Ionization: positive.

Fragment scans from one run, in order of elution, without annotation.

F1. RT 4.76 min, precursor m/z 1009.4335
x: [137.060, 138.057, 151.039, 152.041, 165.093, 191.070, 203.104, 205.120, 217.087, 217.124, 259.095, 311.165, 339.153, 341.176, 347.127, 349.142, 359.130, 377.139, 483.181, 484.182, 485.188, 501.192, 507.235, 622.023, 885.379, 991.438, 1007.417, 1009.445]
i: [31, 10, 100, 15, 8, 5, 5, 17, 6, 9, 9, 5, 6, 8, 6, 10, 7, 6, 56, 25, 10, 8, 5, 5, 5, 5, 7, 10]

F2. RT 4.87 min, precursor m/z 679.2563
x: [137.061, 151.039, 152.039, 159.082, 191.072, 201.089, 202.100, 229.086, 233.084, 261.088, 265.125, 275.108, 293.120, 294.121, 307.124, 310.122, 311.126, 325.144, 326.148, 327.148, 339.120, 375.162, 403.152, 526.199, 527.206, 677.229, 677.363, 679.251]
i: [4, 28, 4, 3, 3, 4, 4, 3, 3, 8, 3, 8, 11, 5, 5, 14, 4, 100, 21, 4, 5, 4, 5, 3, 4, 3, 3, 6]

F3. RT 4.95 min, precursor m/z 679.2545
x: [137.057, 151.039, 152.043, 218.092, 293.127, 310.120, 321.109, 322.127, 323.093, 324.132, 325.108, 325.144, 326.115, 327.124, 338.113, 339.120, 351.125, 352.134, 353.138, 354.143, 355.143, 526.202, 679.247]
i: [3, 15, 3, 10, 4, 6, 5, 3, 4, 4, 3, 11, 43, 12, 7, 7, 7, 4, 100, 33, 3, 4, 6]

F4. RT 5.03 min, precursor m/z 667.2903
x: [135.044, 137.060, 151.040, 151.076, 159.081, 160.086, 163.076, 165.093, 173.094, 177.093, 189.090, 191.104, 203.107, 204.113, 205.121, 217.123, 271.101, 307.102, 311.132, 326.116, 327.120, 339.124, 341.174, 473.167, 475.169, 622.028, 665.272, 667.286]
i: [30, 100, 25, 73, 33, 6, 8, 16, 6, 8, 9, 9, 28, 14, 18, 22, 7, 11, 9, 30, 15, 42, 12, 8, 11, 42, 8, 13]

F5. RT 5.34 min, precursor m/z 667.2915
x: [151.039, 203.107, 622.030, 623.040, 663.430, 664.434, 665.432]
i: [3, 3, 12, 3, 19, 100, 23]

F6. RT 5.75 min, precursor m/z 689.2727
x: [347.094, 348.095, 349.140, 350.142, 362.112, 363.121, 364.120]
i: [5, 5, 26, 9, 100, 27, 7]

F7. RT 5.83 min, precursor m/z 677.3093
x: [137.061, 159.041, 160.044, 203.108, 213.092, 214.090, 327.162, 349.142, 350.144, 351.157, 352.160, 367.151, 675.300, 677.308]
i: [2, 41, 4, 4, 16, 4, 5, 55, 13, 100, 23, 3, 3, 60]

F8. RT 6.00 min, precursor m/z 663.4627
x: [207.132, 622.028, 660.575, 661.601, 663.466]
i: [3, 10, 5, 3, 100]

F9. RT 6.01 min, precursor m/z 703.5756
x: [184.073, 644.016]
i: [100, 10]

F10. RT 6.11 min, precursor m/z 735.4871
x: [735.317, 735.485]
i: [2, 100]

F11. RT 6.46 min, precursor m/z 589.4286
x: [109.101, 142.938, 334.244, 352.251, 353.262, 393.975, 558.017, 559.030, 589.428]
i: [5, 5, 11, 5, 5, 6, 15, 5, 100]

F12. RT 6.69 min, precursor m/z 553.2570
x: [142.939, 419.183, 550.628, 551.632, 553.258]
i: [6, 5, 28, 9, 100]

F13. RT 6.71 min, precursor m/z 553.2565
x: [142.938, 298.349, 419.187, 550.460, 550.628, 551.359, 551.636, 553.256]
i: [7, 2, 4, 2, 17, 2, 9, 100]

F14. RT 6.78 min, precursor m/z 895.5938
x: [197.080, 668.494, 895.597]
i: [3, 4, 100]

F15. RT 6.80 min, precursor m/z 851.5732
x: [326.171, 795.865, 807.994, 851.569]
i: [3, 2, 2, 100]

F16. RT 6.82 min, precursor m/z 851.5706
x: [326.171, 659.286, 660.285, 717.242, 851.566]
i: [8, 35, 8, 10, 100]

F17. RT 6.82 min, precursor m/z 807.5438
x: [173.079, 184.075, 213.057, 581.241, 637.304, 638.315, 659.287, 660.285, 727.196, 729.204, 730.230, 731.193, 744.212, 745.237, 747.207, 769.174, 805.619, 807.545]
i: [1, 2, 1, 1, 2, 1, 6, 3, 3, 5, 1, 2, 1, 1, 2, 1, 1, 100]

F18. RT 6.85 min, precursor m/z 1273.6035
x: [525.178, 581.243, 582.247, 583.247, 637.306, 638.310, 639.312, 659.287, 660.290]
i: [3, 42, 15, 3, 100, 33, 7, 9, 4]

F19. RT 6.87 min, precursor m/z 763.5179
x: [124.085, 464.283, 465.283, 480.264, 760.481, 763.518]
i: [4, 8, 3, 4, 3, 100]

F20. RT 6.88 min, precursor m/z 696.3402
x: [184.887, 255.210, 283.264, 284.266, 525.185, 526.165, 581.243, 582.249, 583.246, 637.306, 638.314, 659.288, 660.293]
i: [4, 3, 32, 5, 4, 3, 8, 7, 3, 11, 5, 100, 23]

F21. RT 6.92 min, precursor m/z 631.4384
x: [163.148, 337.033, 348.261, 631.440]
i: [1, 2, 1, 100]

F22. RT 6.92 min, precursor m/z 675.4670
x: [393.086, 525.186, 526.184, 581.239, 582.244, 637.310, 675.465]
i: [6, 5, 4, 25, 4, 10, 100]

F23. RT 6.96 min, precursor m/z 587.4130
x: [95.085, 151.040, 227.127, 334.243, 401.296, 475.987, 558.015, 585.382, 585.446, 587.411]
i: [3, 4, 3, 4, 5, 4, 23, 7, 4, 100]

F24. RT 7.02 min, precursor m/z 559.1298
x: [198.971, 207.032, 225.065, 299.061, 357.073, 358.067, 519.271, 556.503, 559.131]
i: [2, 2, 3, 3, 2, 3, 2, 2, 100]

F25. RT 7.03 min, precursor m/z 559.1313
x: [164.915, 223.067, 225.048, 300.058, 301.053, 302.059, 465.229, 559.130]
i: [2, 2, 3, 2, 3, 2, 2, 100]

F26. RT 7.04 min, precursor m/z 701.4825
x: [86.098, 124.997, 184.073, 185.077, 659.285, 701.481]
i: [3, 3, 100, 4, 3, 49]

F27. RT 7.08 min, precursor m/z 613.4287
x: [115.087, 142.941, 164.922, 283.261, 351.298, 352.281, 369.317, 569.498, 611.499, 611.552, 613.428]
i: [17, 4, 13, 7, 3, 3, 4, 3, 10, 6, 100]

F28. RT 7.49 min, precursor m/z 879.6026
x: [877.579, 877.687, 879.600]
i: [5, 1, 100]

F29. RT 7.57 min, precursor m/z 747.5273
x: [83.085, 135.117, 151.079, 164.920, 184.073, 191.110, 215.185, 224.873, 306.278, 312.294, 317.827, 369.352, 466.306, 745.613, 747.523]
i: [1, 1, 1, 1, 2, 1, 1, 1, 1, 1, 1, 1, 1, 2, 100]

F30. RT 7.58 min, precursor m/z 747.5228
x: [81.071, 107.085, 149.133, 151.078, 164.920, 175.149, 184.074, 222.874, 258.917, 317.217, 335.833, 369.351, 745.571, 745.622, 747.522]
i: [1, 1, 1, 1, 1, 1, 1, 1, 1, 1, 1, 1, 1, 2, 100]

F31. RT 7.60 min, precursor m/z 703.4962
x: [184.074, 185.074, 306.278, 703.497]
i: [35, 1, 1, 100]

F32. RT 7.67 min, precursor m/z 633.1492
x: [164.921, 223.064, 225.042, 225.064, 227.040, 268.994, 281.046, 282.053, 283.054, 285.009, 286.012, 287.006, 298.091, 299.059, 301.061, 302.058, 329.244, 330.252, 348.260, 355.070, 356.069, 357.068, 360.024, 372.113, 373.095, 631.480, 631.562, 633.149]
i: [1, 2, 1, 1, 1, 2, 1, 1, 1, 2, 1, 1, 1, 2, 2, 1, 1, 2, 2, 3, 3, 6, 1, 1, 2, 1, 1, 100]

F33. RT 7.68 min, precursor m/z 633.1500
x: [73.049, 142.938, 223.065, 225.058, 227.040, 267.000, 267.233, 269.998, 281.051, 282.050, 283.048, 285.006, 287.009, 299.061, 300.060, 301.056, 330.251, 348.256, 355.069, 356.067, 357.066, 358.065, 359.029, 361.026, 614.484, 615.484, 631.518, 633.150]
i: [1, 1, 2, 3, 1, 1, 1, 1, 1, 1, 1, 1, 1, 1, 1, 1, 1, 3, 3, 3, 8, 1, 1, 2, 1, 1, 1, 100]

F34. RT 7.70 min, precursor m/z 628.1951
x: [73.047, 142.938, 149.049, 164.920, 177.946, 222.879, 223.064, 224.063, 225.043, 266.998, 281.054, 285.009, 286.009, 297.082, 299.062, 300.070, 341.018, 348.257, 355.070, 356.068, 357.064, 358.064, 359.029, 371.105, 372.104, 373.096, 429.090, 625.040]
i: [12, 8, 5, 16, 5, 8, 40, 5, 13, 16, 23, 19, 7, 6, 33, 7, 9, 10, 100, 29, 16, 5, 17, 14, 6, 6, 7, 18]

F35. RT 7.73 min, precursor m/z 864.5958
x: [111.115, 164.920, 207.006, 225.013, 243.027, 266.280, 268.058, 286.067, 292.301, 293.304, 310.309, 311.315, 313.287, 390.280, 391.292, 508.305, 516.304, 534.319, 535.321, 536.333, 846.585, 847.583, 861.560, 862.672, 864.589]
i: [3, 4, 5, 3, 5, 4, 5, 27, 69, 14, 14, 6, 3, 12, 3, 3, 5, 100, 28, 7, 5, 3, 3, 9, 16]

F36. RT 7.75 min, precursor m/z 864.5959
x: [140.067, 164.922, 243.026, 250.049, 265.011, 266.282, 268.056, 286.072, 292.302, 293.306, 310.313, 311.311, 313.277, 390.276, 516.316, 517.310, 534.319, 535.321, 536.319, 626.375, 846.589, 864.603]
i: [6, 4, 5, 4, 4, 4, 3, 26, 44, 12, 22, 4, 7, 11, 6, 4, 100, 28, 3, 3, 5, 15]

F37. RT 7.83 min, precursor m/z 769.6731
x: [123.115, 151.076, 161.133, 164.920, 164.987, 175.147, 179.001, 180.986, 194.997, 197.012, 210.991, 213.009, 214.983, 222.876, 224.879, 229.002, 267.090, 326.818, 417.266, 435.279, 451.280, 488.278, 767.614, 769.672]
i: [5, 17, 6, 14, 14, 5, 30, 6, 18, 14, 16, 19, 9, 9, 6, 15, 6, 10, 9, 8, 5, 8, 10, 100]

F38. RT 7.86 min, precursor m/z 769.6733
x: [142.937, 151.074, 164.921, 164.987, 179.002, 180.001, 180.978, 184.075, 191.108, 194.995, 196.973, 197.012, 199.000, 210.991, 213.006, 215.002, 222.881, 229.001, 233.051, 250.081, 281.108, 326.824, 435.282, 488.287, 766.597, 769.672]
i: [6, 19, 16, 11, 36, 5, 7, 7, 7, 10, 7, 11, 8, 5, 7, 8, 5, 14, 5, 6, 5, 7, 8, 7, 8, 100]

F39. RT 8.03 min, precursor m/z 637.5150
x: [95.085, 142.939, 164.922, 173.133, 203.183, 264.269, 282.276, 283.260, 323.258, 330.254, 356.359, 358.314, 620.603, 621.603, 634.150, 634.442, 634.540, 635.146, 635.502, 637.512]
i: [7, 8, 12, 6, 5, 12, 10, 10, 5, 19, 5, 7, 32, 6, 9, 21, 7, 17, 100, 51]

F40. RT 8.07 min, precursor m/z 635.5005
x: [164.920, 243.213, 266.282, 267.232, 282.275, 283.263, 284.260, 311.298, 312.301, 330.253, 341.284, 348.256, 366.265, 381.332, 614.482, 615.484, 620.591, 632.451, 632.540, 633.145, 633.384, 633.458, 635.501]
i: [14, 6, 8, 16, 9, 14, 10, 7, 7, 13, 6, 44, 13, 6, 13, 22, 7, 6, 10, 29, 6, 5, 100]

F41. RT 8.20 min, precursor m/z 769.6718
x: [142.939, 164.922, 164.982, 179.000, 180.003, 180.981, 194.996, 195.998, 196.974, 197.012, 198.012, 198.993, 205.122, 210.989, 213.004, 214.986, 228.999, 249.078, 263.092, 267.091, 281.106, 326.818, 435.281, 436.275, 488.276, 766.612, 767.642, 769.674]
i: [5, 7, 8, 38, 6, 11, 32, 7, 6, 18, 5, 7, 4, 8, 10, 4, 13, 4, 5, 4, 5, 5, 10, 5, 4, 5, 5, 100]

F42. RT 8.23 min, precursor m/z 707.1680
x: [123.117, 142.940, 164.921, 184.074, 185.078, 223.064, 225.046, 262.253, 266.996, 282.052, 286.008, 287.008, 299.059, 335.180, 343.018, 355.071, 356.070, 357.070, 371.100, 432.077, 649.587, 703.561, 704.475, 704.579, 704.615, 705.549, 705.596, 707.170]
i: [2, 2, 3, 20, 2, 3, 1, 1, 1, 2, 1, 2, 2, 1, 2, 4, 2, 7, 1, 2, 1, 2, 1, 3, 3, 4, 4, 100]

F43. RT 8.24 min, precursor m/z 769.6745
x: [164.921, 164.986, 179.002, 180.002, 180.986, 194.997, 195.994, 196.973, 197.014, 198.991, 210.990, 213.011, 215.001, 215.986, 229.003, 249.079, 261.024, 265.073, 267.090, 268.091, 362.798, 435.276, 436.276, 488.286, 709.148, 767.580, 767.634, 769.676]
i: [5, 5, 40, 5, 5, 25, 4, 6, 10, 5, 7, 7, 8, 4, 13, 7, 4, 4, 5, 5, 4, 10, 6, 8, 4, 4, 4, 100]

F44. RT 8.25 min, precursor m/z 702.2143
x: [73.048, 149.046, 184.074, 207.033, 223.063, 224.064, 225.043, 267.000, 281.051, 285.010, 286.008, 297.084, 299.060, 300.062, 301.057, 341.018, 355.070, 356.071, 357.068, 358.071, 359.031, 360.025, 371.100, 372.103, 373.094, 429.087, 430.088, 431.089]
i: [8, 11, 16, 8, 45, 10, 17, 14, 22, 20, 7, 11, 33, 11, 9, 18, 100, 29, 19, 7, 28, 10, 25, 11, 8, 29, 8, 7]

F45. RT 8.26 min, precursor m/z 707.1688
x: [149.045, 184.073, 207.031, 223.065, 224.064, 225.060, 281.051, 282.056, 283.050, 285.012, 287.006, 299.061, 300.064, 301.066, 341.019, 342.018, 343.018, 355.071, 356.068, 357.068, 360.028, 361.029, 373.099, 431.084, 704.608, 705.539, 705.615, 707.168]
i: [1, 8, 1, 4, 2, 2, 1, 1, 2, 2, 1, 2, 2, 1, 1, 1, 2, 3, 4, 6, 1, 2, 1, 2, 2, 2, 2, 100]

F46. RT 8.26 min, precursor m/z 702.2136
x: [73.048, 149.045, 184.074, 207.031, 223.064, 224.067, 225.043, 266.998, 281.052, 282.054, 285.011, 286.009, 297.082, 299.062, 300.064, 341.019, 342.018, 355.071, 356.071, 357.068, 358.068, 359.029, 360.032, 371.102, 372.101, 429.089, 430.088, 431.088]
i: [11, 14, 30, 7, 48, 8, 16, 23, 34, 10, 24, 12, 7, 35, 10, 21, 7, 100, 33, 14, 7, 39, 12, 33, 12, 31, 17, 7]

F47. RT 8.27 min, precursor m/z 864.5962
x: [95.086, 98.983, 142.941, 286.067, 287.075, 288.071, 292.300, 293.302, 310.313, 311.331, 313.270, 390.283, 508.305, 534.320, 534.394, 535.323, 536.327, 668.622, 846.587, 861.640, 861.914, 862.381, 862.689, 864.601]
i: [3, 3, 4, 28, 3, 3, 66, 9, 12, 3, 7, 13, 6, 100, 5, 33, 5, 3, 4, 4, 3, 3, 3, 17]

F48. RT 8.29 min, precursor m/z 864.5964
x: [161.134, 164.924, 207.004, 243.027, 266.284, 282.279, 286.069, 287.072, 292.302, 293.303, 310.308, 311.309, 390.275, 391.276, 508.297, 516.304, 534.320, 535.323, 536.329, 636.511, 846.577, 861.575, 861.665, 862.667, 864.591]
i: [3, 4, 3, 4, 4, 3, 17, 3, 58, 13, 9, 3, 9, 3, 3, 8, 100, 26, 6, 3, 5, 4, 4, 6, 16]

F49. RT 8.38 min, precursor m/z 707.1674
x: [95.084, 149.134, 164.922, 184.073, 184.130, 185.074, 201.168, 262.255, 281.054, 283.244, 298.278, 304.839, 335.182, 336.195, 343.015, 463.354, 464.351, 481.359, 703.561, 704.614, 705.471, 705.544, 705.609, 707.165]
i: [5, 6, 19, 64, 5, 6, 5, 6, 5, 6, 5, 7, 28, 5, 6, 5, 6, 7, 13, 40, 10, 35, 23, 100]

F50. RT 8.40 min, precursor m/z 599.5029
x: [147.116, 179.002, 194.991, 262.254, 263.256, 280.266, 303.226, 319.259, 341.302, 558.005, 596.313, 597.501, 599.502]
i: [4, 3, 4, 35, 9, 10, 3, 5, 6, 5, 3, 3, 100]

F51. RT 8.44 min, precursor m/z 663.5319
x: [109.102, 136.064, 145.102, 184.890, 187.039, 189.164, 311.295, 380.339, 439.205, 461.336, 463.353, 464.361, 495.262, 496.270, 551.330, 552.329, 608.392, 660.573, 661.518, 661.577, 663.531]
i: [5, 7, 6, 7, 5, 7, 8, 8, 9, 10, 40, 13, 24, 14, 13, 8, 5, 100, 23, 76, 71]
